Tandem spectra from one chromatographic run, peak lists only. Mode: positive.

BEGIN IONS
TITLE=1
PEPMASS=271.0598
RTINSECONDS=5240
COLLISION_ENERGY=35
203.017 100
END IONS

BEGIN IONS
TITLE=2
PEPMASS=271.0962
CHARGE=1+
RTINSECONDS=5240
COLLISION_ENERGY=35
203.012 47
204.016 100
END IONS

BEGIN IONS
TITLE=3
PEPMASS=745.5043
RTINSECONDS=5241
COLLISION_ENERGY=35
295.365 9
311.307 18
399.128 15
411.324 11
421.411 13
447.079 8
450.419 12
467.092 14
468.280 11
499.247 26
519.395 12
533.384 20
544.340 9
559.185 12
573.513 24
583.570 10
628.439 26
659.400 11
677.595 14
681.780 9
683.457 10
687.871 11
691.630 11
699.485 11
709.354 10
726.898 62
727.656 100
728.846 8
END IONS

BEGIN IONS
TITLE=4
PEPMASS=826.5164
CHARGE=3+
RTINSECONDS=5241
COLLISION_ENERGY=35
271.118 32
285.258 8
434.293 13
518.317 18
533.312 8
539.347 12
548.405 34
557.316 9
584.484 8
616.784 8
638.123 21
659.600 17
674.408 10
683.869 9
684.736 11
685.624 13
690.970 32
693.602 7
758.725 18
768.112 32
779.866 13
794.744 100
807.898 20
808.601 40
809.317 16
828.157 9
963.461 15
1212.226 9
END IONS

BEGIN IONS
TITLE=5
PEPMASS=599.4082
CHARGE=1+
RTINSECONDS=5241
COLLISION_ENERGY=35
199.133 6
207.205 7
209.176 10
211.151 9
221.152 43
235.203 9
273.167 6
281.077 10
287.286 8
295.139 5
297.290 6
299.100 8
373.458 7
391.386 15
401.237 6
415.369 6
427.258 7
441.418 9
443.203 7
469.317 6
489.493 10
501.555 7
507.505 100
553.547 6
555.505 6
563.527 18
580.708 20
581.490 69
END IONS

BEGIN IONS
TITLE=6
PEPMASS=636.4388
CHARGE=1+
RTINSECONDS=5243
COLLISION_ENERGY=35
221.219 19
225.127 18
233.112 9
273.203 10
285.259 13
287.350 13
291.355 14
297.302 12
312.354 11
348.297 11
376.452 12
419.076 11
430.095 10
475.313 12
489.445 14
490.444 23
493.295 10
503.474 10
547.222 11
549.580 16
557.391 10
576.452 10
582.431 14
599.746 35
600.478 67
612.840 10
617.378 44
618.455 100
END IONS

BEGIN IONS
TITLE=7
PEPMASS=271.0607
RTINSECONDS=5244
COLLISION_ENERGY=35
203.006 100
END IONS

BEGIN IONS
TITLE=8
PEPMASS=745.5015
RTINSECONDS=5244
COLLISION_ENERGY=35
251.124 11
281.191 14
345.010 9
421.500 8
425.371 9
428.494 9
449.400 30
450.173 29
469.692 17
477.347 8
519.395 11
533.342 15
563.486 8
573.372 11
575.868 13
597.177 13
601.456 13
603.149 8
604.584 11
610.399 13
618.290 9
619.650 14
647.393 8
664.868 16
673.739 9
709.611 12
715.641 9
727.419 100
END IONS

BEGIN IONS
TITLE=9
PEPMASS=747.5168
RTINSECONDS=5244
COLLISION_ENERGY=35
399.708 8
401.381 11
435.240 9
465.318 10
494.060 9
529.101 9
533.283 8
534.612 11
549.647 9
555.568 12
559.464 12
577.254 8
582.422 11
585.113 13
606.183 19
611.656 10
613.200 33
617.556 11
633.289 8
641.680 9
687.312 12
701.695 27
703.419 11
711.685 11
715.190 8
720.501 10
723.943 12
729.401 100
END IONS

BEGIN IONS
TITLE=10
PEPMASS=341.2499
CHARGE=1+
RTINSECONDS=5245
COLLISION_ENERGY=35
121.061 3
135.065 5
143.080 2
173.084 3
245.304 2
247.236 7
259.267 2
299.175 4
305.351 4
323.278 100
END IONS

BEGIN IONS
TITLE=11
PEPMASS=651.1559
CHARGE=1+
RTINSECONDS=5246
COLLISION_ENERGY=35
271.053 100
403.108 4
433.145 5
475.181 3
519.120 63
565.144 4
632.478 3
633.405 3
END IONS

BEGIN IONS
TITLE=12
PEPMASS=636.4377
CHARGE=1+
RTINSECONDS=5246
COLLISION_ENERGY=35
207.265 9
211.233 7
220.952 17
224.957 23
233.124 8
235.134 7
286.355 8
287.301 7
297.171 9
299.225 7
351.354 8
383.085 11
397.362 9
404.123 7
414.399 11
419.238 10
432.524 13
490.315 22
505.330 14
535.470 8
538.339 30
561.921 9
582.565 27
591.564 10
600.373 100
617.430 26
618.299 79
620.405 10
END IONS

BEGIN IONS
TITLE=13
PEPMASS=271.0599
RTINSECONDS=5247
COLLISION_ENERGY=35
202.981 100
END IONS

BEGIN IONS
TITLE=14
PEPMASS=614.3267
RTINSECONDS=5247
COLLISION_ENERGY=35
271.155 7
281.235 8
295.271 7
307.144 7
335.132 10
369.147 7
399.415 9
413.157 7
446.035 9
447.369 11
471.314 7
478.320 13
479.404 13
483.443 12
509.025 10
525.457 21
538.589 9
539.477 15
540.957 11
553.301 28
556.526 10
567.331 8
568.274 18
577.534 14
578.594 7
591.053 13
595.390 100
596.580 70
END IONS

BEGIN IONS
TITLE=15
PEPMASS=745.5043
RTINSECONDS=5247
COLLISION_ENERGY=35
263.065 39
365.027 81
397.363 70
401.298 50
407.263 53
417.151 57
421.167 44
429.366 43
450.496 46
458.439 43
468.324 44
525.398 53
533.511 67
534.369 38
545.030 43
573.354 49
605.472 39
612.044 54
624.380 38
661.165 45
666.027 87
704.544 61
708.906 91
715.549 37
721.440 38
725.315 53
727.614 100
728.526 40
END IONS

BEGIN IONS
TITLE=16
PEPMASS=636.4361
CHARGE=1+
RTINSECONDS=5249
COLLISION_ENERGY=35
209.022 16
225.226 20
233.213 17
251.304 12
261.074 10
275.261 11
286.135 11
287.172 22
325.385 10
334.247 10
340.279 12
421.471 13
431.854 17
432.468 18
508.365 21
538.267 11
549.309 15
567.050 11
576.520 19
582.368 33
583.439 16
589.129 12
591.514 10
599.747 16
600.352 99
617.390 35
618.432 100
619.602 18
END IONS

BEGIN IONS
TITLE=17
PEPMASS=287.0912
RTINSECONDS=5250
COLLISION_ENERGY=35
200.935 7
202.097 10
203.002 100
215.080 2
269.166 2
END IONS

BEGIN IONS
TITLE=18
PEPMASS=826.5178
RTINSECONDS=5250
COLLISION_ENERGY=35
271.067 22
313.299 13
336.144 9
443.481 11
477.469 17
531.214 12
548.367 33
553.949 15
554.990 15
565.057 12
568.218 9
571.224 14
581.369 29
608.823 19
609.795 27
613.351 14
614.319 21
649.513 11
676.601 15
684.653 14
750.784 14
780.373 9
782.150 9
794.360 84
794.994 16
799.558 20
808.341 100
817.723 27
END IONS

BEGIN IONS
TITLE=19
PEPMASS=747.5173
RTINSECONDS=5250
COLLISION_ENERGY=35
243.017 14
303.344 19
309.740 12
314.247 12
316.934 11
349.297 10
419.222 26
435.367 12
447.692 17
559.624 17
593.157 14
603.416 15
606.920 14
607.906 10
647.113 10
677.664 11
678.530 14
685.646 15
700.494 30
703.815 10
711.485 17
715.036 17
716.144 24
717.620 12
718.376 10
719.969 10
729.530 100
739.048 18
END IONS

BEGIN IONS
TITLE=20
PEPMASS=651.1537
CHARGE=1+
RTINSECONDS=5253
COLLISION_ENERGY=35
271.096 100
433.031 5
475.205 2
519.139 61
565.188 4
632.552 3
633.538 3
END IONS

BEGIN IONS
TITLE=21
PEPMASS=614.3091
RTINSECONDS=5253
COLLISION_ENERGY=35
197.947 9
294.350 6
353.258 8
369.298 7
376.141 9
414.734 16
425.181 12
441.383 9
469.549 6
472.242 6
477.779 6
479.582 8
480.581 6
482.541 6
483.374 11
509.271 7
539.465 6
555.553 11
566.759 9
567.673 16
577.489 14
578.636 12
581.393 6
582.392 8
586.999 17
595.502 100
596.417 40
597.420 18
END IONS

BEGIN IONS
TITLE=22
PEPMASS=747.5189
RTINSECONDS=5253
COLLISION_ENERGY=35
294.234 10
321.668 10
407.375 11
416.286 11
417.310 16
451.323 13
469.773 25
483.225 13
509.355 12
533.163 9
543.938 14
559.486 15
585.555 16
589.640 19
605.346 15
611.734 14
615.318 17
617.328 17
633.238 10
649.498 10
657.504 14
659.453 11
700.404 9
705.862 14
719.497 22
728.387 12
729.514 100
730.444 13
END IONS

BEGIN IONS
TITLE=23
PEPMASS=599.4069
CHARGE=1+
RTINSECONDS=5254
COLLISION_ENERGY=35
197.136 4
203.097 6
221.167 32
263.282 6
299.309 7
321.295 4
323.171 4
333.340 5
357.387 4
365.330 4
370.991 5
377.262 4
391.175 16
419.473 9
423.406 6
427.474 9
431.313 4
441.305 7
443.146 4
451.414 4
493.477 5
507.504 100
515.528 4
539.129 12
540.168 5
563.411 12
580.804 31
581.538 52
END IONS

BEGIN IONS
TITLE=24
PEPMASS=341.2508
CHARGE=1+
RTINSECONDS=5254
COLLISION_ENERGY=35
109.074 2
121.069 4
135.083 5
169.098 2
172.993 2
187.050 2
247.305 8
259.250 2
299.161 3
305.192 4
323.231 100
END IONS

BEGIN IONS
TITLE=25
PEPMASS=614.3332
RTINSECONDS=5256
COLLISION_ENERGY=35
192.966 10
326.152 10
334.197 29
335.206 13
353.213 10
359.297 9
441.208 31
461.118 9
473.127 17
479.983 10
483.548 16
509.480 12
525.782 13
539.611 15
545.372 11
553.555 30
554.550 20
555.483 15
568.571 21
570.484 12
572.101 22
578.709 10
579.623 9
581.820 18
591.513 11
595.439 100
596.417 45
597.336 13
END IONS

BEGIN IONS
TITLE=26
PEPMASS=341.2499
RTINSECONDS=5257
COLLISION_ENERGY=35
121.080 4
135.023 3
149.195 2
172.954 3
247.144 6
259.191 3
299.279 3
305.328 4
323.238 100
END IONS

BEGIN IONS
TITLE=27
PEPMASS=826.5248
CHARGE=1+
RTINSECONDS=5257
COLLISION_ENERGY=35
440.875 26
449.167 30
518.665 20
548.549 43
607.805 23
608.439 17
631.316 24
635.917 20
644.135 26
655.970 61
664.178 36
665.487 18
674.084 40
683.995 16
690.253 24
692.818 36
695.343 18
737.662 43
764.765 19
777.630 21
782.465 26
789.684 19
790.660 49
794.091 32
794.736 100
807.388 25
808.503 94
817.672 31
END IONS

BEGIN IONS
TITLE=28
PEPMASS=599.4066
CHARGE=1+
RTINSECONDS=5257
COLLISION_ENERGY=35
203.261 6
221.136 46
237.102 8
263.223 7
273.189 6
281.313 8
299.212 14
311.233 7
325.304 7
327.221 8
335.284 8
365.357 7
367.176 7
371.297 6
377.294 10
391.350 16
401.295 7
417.430 7
419.478 6
427.372 17
489.086 7
506.765 10
507.414 100
539.294 14
563.510 10
571.134 8
580.838 22
581.565 100
END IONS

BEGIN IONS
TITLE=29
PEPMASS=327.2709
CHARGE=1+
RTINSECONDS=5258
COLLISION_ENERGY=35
94.959 3
109.048 2
110.996 3
129.016 5
130.032 3
131.048 3
141.084 2
143.040 4
144.066 3
154.935 5
169.143 3
170.168 3
199.151 2
213.135 6
214.120 5
227.162 4
228.218 5
249.295 6
269.178 4
281.257 4
292.365 4
299.283 4
300.327 3
310.271 100
END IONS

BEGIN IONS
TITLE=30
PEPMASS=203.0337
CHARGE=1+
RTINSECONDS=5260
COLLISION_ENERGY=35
118.998 3
130.950 25
133.084 3
147.015 46
158.978 100
161.148 4
175.070 34
END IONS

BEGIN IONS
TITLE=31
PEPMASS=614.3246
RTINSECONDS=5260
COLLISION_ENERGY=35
277.194 6
333.202 7
353.280 7
359.255 9
407.344 10
457.415 11
475.229 11
481.132 12
503.719 7
507.209 8
514.224 15
515.602 8
522.031 6
525.687 7
539.327 15
540.524 12
551.442 13
553.437 11
555.595 15
577.354 20
578.453 20
581.206 7
582.143 6
589.136 12
592.886 9
595.403 100
596.334 31
597.237 17
END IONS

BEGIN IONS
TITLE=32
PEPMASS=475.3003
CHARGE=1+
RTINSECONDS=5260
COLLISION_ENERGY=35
271.066 6
363.284 36
419.221 100
429.371 3
456.805 3
457.496 9
END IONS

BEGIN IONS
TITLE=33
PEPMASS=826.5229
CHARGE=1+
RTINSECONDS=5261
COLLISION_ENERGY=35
271.130 48
287.230 12
340.373 14
353.250 20
438.468 29
456.042 24
473.565 19
500.323 12
529.240 36
551.309 35
566.783 40
607.317 19
617.599 12
620.753 27
627.113 19
664.486 37
686.116 17
718.753 18
720.114 24
765.128 13
766.848 40
778.825 25
780.130 19
781.721 35
787.311 35
794.550 84
805.470 31
808.344 100
END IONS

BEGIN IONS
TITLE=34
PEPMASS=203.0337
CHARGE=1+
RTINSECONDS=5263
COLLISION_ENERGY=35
131.012 22
146.987 44
158.955 100
161.113 3
175.064 31
END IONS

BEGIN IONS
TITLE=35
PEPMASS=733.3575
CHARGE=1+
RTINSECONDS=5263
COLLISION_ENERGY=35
225.098 9
265.303 11
312.187 13
351.308 13
385.450 10
410.048 12
483.315 45
491.428 10
507.237 24
525.534 13
571.411 9
573.356 13
579.456 12
587.626 11
589.564 11
591.577 10
594.148 10
599.558 30
621.681 16
641.713 30
671.673 13
688.861 13
697.472 13
699.334 14
714.594 36
715.563 100
716.443 9
723.522 12
END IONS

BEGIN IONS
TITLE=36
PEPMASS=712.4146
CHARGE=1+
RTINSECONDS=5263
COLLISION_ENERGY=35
363.447 12
367.018 9
402.439 9
424.396 9
438.150 10
441.030 13
460.688 19
467.354 10
484.400 13
489.161 20
499.348 42
504.011 10
530.838 9
593.447 16
612.407 20
637.335 9
643.296 9
653.842 18
656.014 12
658.110 12
661.401 11
669.003 12
678.566 20
682.384 24
695.830 65
696.522 100
697.267 9
704.488 9
END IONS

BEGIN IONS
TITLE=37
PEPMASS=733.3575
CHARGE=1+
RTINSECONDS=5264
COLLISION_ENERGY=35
358.980 15
457.311 49
463.277 13
492.446 14
506.778 16
507.478 13
508.382 29
526.486 33
535.415 21
537.497 14
555.781 24
563.109 16
573.320 20
577.529 40
599.534 23
600.503 78
620.459 19
624.481 15
642.530 28
643.658 14
675.524 23
677.742 18
678.501 26
691.454 32
698.747 13
716.234 51
717.218 100
717.989 13
END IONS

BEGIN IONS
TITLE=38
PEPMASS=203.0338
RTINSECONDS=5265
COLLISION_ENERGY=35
131.032 20
147.019 41
159.003 100
174.975 30
END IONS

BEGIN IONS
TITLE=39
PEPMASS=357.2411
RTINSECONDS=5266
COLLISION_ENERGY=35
149.030 10
151.099 13
161.115 8
175.117 7
177.120 12
187.172 10
189.153 10
190.212 5
191.157 56
205.203 15
207.189 9
219.121 6
221.077 7
229.068 5
241.258 18
255.129 7
257.192 39
258.270 21
259.202 68
273.232 23
283.193 8
296.300 5
300.333 5
301.224 13
321.210 5
324.999 6
338.345 37
339.269 100
END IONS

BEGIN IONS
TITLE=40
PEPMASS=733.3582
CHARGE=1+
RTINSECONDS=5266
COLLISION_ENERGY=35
221.137 9
283.137 10
305.232 9
311.145 13
444.387 19
455.361 10
483.204 40
491.542 11
507.283 44
513.322 19
519.342 19
521.385 11
525.569 14
553.505 13
576.503 15
589.209 13
589.892 13
599.321 18
601.405 10
619.957 10
621.553 17
641.543 13
673.608 15
687.917 9
689.749 16
697.383 33
714.680 33
715.486 100
END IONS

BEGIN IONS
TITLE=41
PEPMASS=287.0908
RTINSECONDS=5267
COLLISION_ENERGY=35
200.996 8
202.006 8
203.031 100
214.972 3
END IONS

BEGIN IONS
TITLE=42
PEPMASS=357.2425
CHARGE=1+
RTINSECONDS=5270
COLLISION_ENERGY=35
149.040 15
151.045 18
153.024 6
161.039 12
175.169 11
177.114 16
187.090 15
189.117 10
190.180 6
191.089 82
201.248 6
203.200 8
205.191 22
207.167 9
221.061 10
229.146 8
241.197 17
257.175 54
259.237 85
269.043 7
273.084 42
282.260 6
283.302 10
287.081 13
301.278 13
321.064 7
338.316 54
339.282 100
END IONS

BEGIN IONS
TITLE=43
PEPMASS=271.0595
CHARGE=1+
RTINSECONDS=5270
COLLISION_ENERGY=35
152.985 3
203.008 100
END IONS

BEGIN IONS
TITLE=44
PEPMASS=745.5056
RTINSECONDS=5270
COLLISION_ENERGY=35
369.223 13
449.222 27
450.481 28
452.695 15
453.395 100
467.365 18
468.309 15
533.408 76
534.536 19
538.621 21
553.738 12
571.182 18
583.616 23
587.269 13
595.206 19
601.664 13
644.618 12
655.823 13
671.116 27
685.496 33
691.623 14
699.124 12
699.832 15
702.173 29
703.739 13
709.302 13
726.451 32
727.423 71
END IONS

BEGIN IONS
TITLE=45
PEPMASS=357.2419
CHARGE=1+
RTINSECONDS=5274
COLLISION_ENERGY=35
149.051 16
151.019 21
153.020 6
160.944 13
175.092 15
177.103 12
187.218 12
189.135 12
190.068 6
191.061 82
203.149 9
205.146 21
207.107 12
221.084 9
241.247 17
243.164 10
256.139 6
257.179 61
259.255 89
273.136 43
275.276 6
283.234 10
295.200 6
300.129 6
301.142 14
321.367 6
338.325 54
339.245 100
END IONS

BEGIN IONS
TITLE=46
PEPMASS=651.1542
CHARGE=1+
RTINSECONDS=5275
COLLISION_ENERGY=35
271.120 100
433.164 5
519.255 59
565.108 4
632.529 2
633.533 5
END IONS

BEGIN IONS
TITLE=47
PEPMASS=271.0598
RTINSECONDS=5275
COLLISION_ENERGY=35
152.988 3
203.010 100
END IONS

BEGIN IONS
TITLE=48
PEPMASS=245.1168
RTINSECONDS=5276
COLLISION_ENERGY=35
133.062 4
171.017 3
175.073 2
176.993 100
187.124 7
188.915 19
190.129 2
199.108 2
201.082 7
203.089 2
227.159 3
229.980 5
END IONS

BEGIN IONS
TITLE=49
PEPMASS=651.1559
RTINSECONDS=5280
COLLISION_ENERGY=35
271.070 100
433.193 6
475.236 3
519.143 62
565.277 5
632.996 2
END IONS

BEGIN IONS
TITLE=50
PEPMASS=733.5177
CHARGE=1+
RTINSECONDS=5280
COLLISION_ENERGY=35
221.173 22
233.063 13
235.145 8
237.291 13
253.266 9
261.007 11
269.034 8
289.262 12
307.239 12
323.178 9
325.290 27
345.396 8
351.239 13
353.379 15
365.434 9
381.464 16
459.393 10
495.247 9
507.344 16
513.528 40
519.424 27
529.288 8
539.234 11
599.114 9
599.753 23
641.643 32
697.614 29
715.579 100
END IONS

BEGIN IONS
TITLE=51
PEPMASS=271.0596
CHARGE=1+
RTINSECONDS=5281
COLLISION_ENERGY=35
152.920 3
202.987 100
END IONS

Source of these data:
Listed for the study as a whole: Petroselinum crispum, blank sample
MS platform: LTQ-FT (Thermo Fisher Scientific)
Run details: organism: Petroselinum crispum; treatment: cultivation shelf grown, 34S labeled; tissue: shoot
Title: LC-MS analysis of parsley
